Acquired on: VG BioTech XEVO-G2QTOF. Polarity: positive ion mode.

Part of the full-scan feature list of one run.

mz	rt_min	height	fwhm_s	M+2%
474.174	4.84	2.0e1	5	-
147.080	4.86	6.1e1	5	-
473.157	4.86	8.5e1	4	-
122.027	4.88	7.2e2	3	-
650.215	4.88	6.1e2	3	-
527.206	4.88	5.3e2	3	-
491.186	4.88	1.1e2	8	-
648.213	4.89	5.5e3	3	-
527.190	4.89	7.1e2	2	-
630.204	4.89	6.8e2	4	-
481.185	4.89	2.6e2	3	-
491.175	4.89	2.5e2	6	-
463.173	4.89	1.3e2	3	-
457.149	4.89	5.0e1	3	-
651.207	4.91	8.6e1	3	-
491.152	4.92	8.2e1	3	-
481.218	4.98	1.5e2	2	-
608.142	5.02	1.4e2	3	-
607.137	5.02	8.6e1	2	-
509.191	5.03	3.2e2	5	-
527.189	5.05	1.2e2	5	-
483.192	5.11	3.4e2	3	-
632.217	5.11	5.8e3	4	-
122.027	5.11	7.0e2	4	-
493.187	5.11	6.9e2	3	-
635.231	5.11	1.8e2	2	-
465.199	5.11	6.9e1	3	-
512.199	5.13	1.4e2	2	-
475.170	5.13	1.2e2	2	-
155.083	5.23	1.2e2	4	-
509.181	5.24	1.2e3	3	-
511.193	5.24	1.8e2	6	-
187.076	5.26	9.8e1	4	-
493.192	5.27	4.1e2	5	-
592.173	5.27	1.9e2	5	-
591.153	5.29	1.2e3	6	-
465.196	5.29	9.5e1	4	-
493.182	5.30	4.6e2	4	-
135.080	5.42	2.4e1	5	-
491.160	5.43	7.3e1	11	-
527.194	5.44	1.5e3	9	-
482.193	5.44	1.1e2	5	-
509.184	5.47	6.5e2	7	-
491.168	5.47	1.1e2	8	-
463.187	5.47	6.6e1	8	-
528.193	5.49	5.8e2	11	-
491.140	5.49	7.3e1	8	-
481.163	5.49	6.7e1	11	-
529.213	5.51	1.2e2	8	-
445.159	5.51	5.6e1	5	-
529.183	5.52	1.1e2	7	-
491.185	5.52	7.3e1	6	-
481.186	5.54	2.0e2	7	-
463.162	5.54	6.8e1	9	-
510.193	5.55	1.5e2	2	-
675.226	5.63	4.7e2	2	-
164.037	5.63	3.7e2	2	-
475.161	5.63	1.3e2	2	-
465.196	5.63	6.8e1	3	-
493.177	5.63	2.2e2	2	-
476.189	5.63	4.9e1	2	-
675.237	5.64	3.1e2	3	-
656.221	5.64	2.9e2	1	-
475.175	5.64	1.0e2	3	-
674.218	5.64	5.2e2	2	-
494.182	5.64	1.2e2	2	-
457.156	5.65	4.6e1	1	-
491.182	5.70	1.2e2	4	-
510.185	5.70	1.0e2	5	-
509.188	5.71	4.0e2	3	-
511.194	5.78	6.1e1	6	-
475.175	5.79	1.0e2	2	-
591.156	5.80	1.1e2	8	-
610.165	5.81	2.5e2	6	-
483.200	5.82	1.7e3	9	6
484.211	5.84	4.7e2	7	-
493.194	5.84	2.6e2	5	-
466.196	5.84	1.6e2	6	-
465.178	5.84	1.3e2	7	-
611.168	5.87	1.2e2	4	-
491.166	6.04	3.2e2	3	-
509.181	6.04	2.8e2	2	-
492.181	6.04	7.4e1	2	-
479.226	6.09	6.9e1	2	-
624.190	6.09	4.4e1	1	-
623.199	6.10	2.5e2	1	-
151.076	6.11	4.8e1	3	-
624.188	6.11	7.8e1	2	-
497.224	6.15	9.2e1	4	-
623.196	6.15	1.1e2	2	-
624.225	6.16	5.6e1	2	-
497.239	6.16	7.1e1	1	-
493.185	6.22	5.7e1	1	-
512.211	6.23	1.0e2	1	-
677.232	6.23	1.0e2	1	-
512.190	6.24	2.0e2	1	-
475.183	6.24	1.1e2	1	-
677.219	6.25	1.1e2	1	-
675.233	6.25	1.0e3	2	-
511.197	6.25	9.7e2	2	-
164.038	6.25	3.3e2	3	-
493.188	6.26	6.0e2	3	-
475.167	6.26	9.2e1	2	-
465.186	6.26	2.3e1	1	-
674.229	6.26	2.6e3	3	-
677.217	6.26	8.6e1	1	-
122.029	6.26	1.6e2	1	-
628.222	6.26	7.2e1	4	-
495.195	6.27	7.2e1	1	-
171.074	6.27	3.8e1	1	-
509.173	6.35	1.9e2	1	-
510.185	6.37	9.6e1	2	-
432.183	6.59	7.8e1	1	-
493.182	6.60	4.1e2	3	-
145.060	6.63	6.1e1	3	-
203.071	6.64	2.2e1	3	-
527.181	6.64	1.4e3	2	-
171.079	6.64	1.3e2	2	-
492.177	6.64	1.0e2	1	-
241.082	6.65	2.7e1	3	-
143.087	6.66	2.9e1	2	-
491.168	6.67	1.3e2	3	-
355.170	7.69	2.9e1	2	-
476.190	7.69	6.2e1	2	-
183.085	7.70	8.1e1	4	-
383.166	7.70	4.0e1	5	-
283.148	7.70	2.5e1	2	-
493.186	7.72	1.5e3	4	-
341.157	7.72	8.2e1	2	-
145.102	7.72	4.0e1	3	-
511.197	7.73	2.8e3	4	4
159.079	7.73	7.2e1	3	-
197.098	7.73	5.6e1	2	-
494.188	7.74	5.6e2	4	-
171.082	7.74	1.1e2	3	-
143.084	7.74	1.0e2	4	-
513.222	7.75	4.1e1	2	-
267.264	10.91	8.5e1	5	-
593.269	11.19	7.1e2	2	-
149.930	11.27	1.6e2	9	-
147.931	11.35	2.4e2	8	-
106.902	11.35	5.8e1	9	-
547.266	11.40	3.2e2	4	-
607.293	11.41	3.5e3	4	12
547.277	11.41	3.9e2	4	-
606.288	11.41	1.6e2	1	-
459.222	11.41	4.2e1	2	-
108.902	11.58	8.8e1	4	-
149.931	11.62	1.7e2	15	-
106.906	11.62	4.3e1	8	-
147.930	11.65	1.4e2	4	-
149.935	11.75	1.1e2	6	-
338.343	11.88	4.3e2	3	-
303.303	11.89	9.8e1	2	-
149.924	12.17	1.0e2	5	-
149.928	12.21	1.6e2	2	-
108.904	12.33	9.1e1	6	-
147.930	12.33	2.4e2	8	-
149.931	12.34	2.1e2	8	-
149.932	12.45	1.5e2	3	-
108.900	12.48	4.8e1	7	-
149.930	12.63	2.4e2	7	-
108.904	12.63	1.0e2	5	-
106.903	12.64	5.6e1	4	-
97.969	13.17	4.2e1	4	-
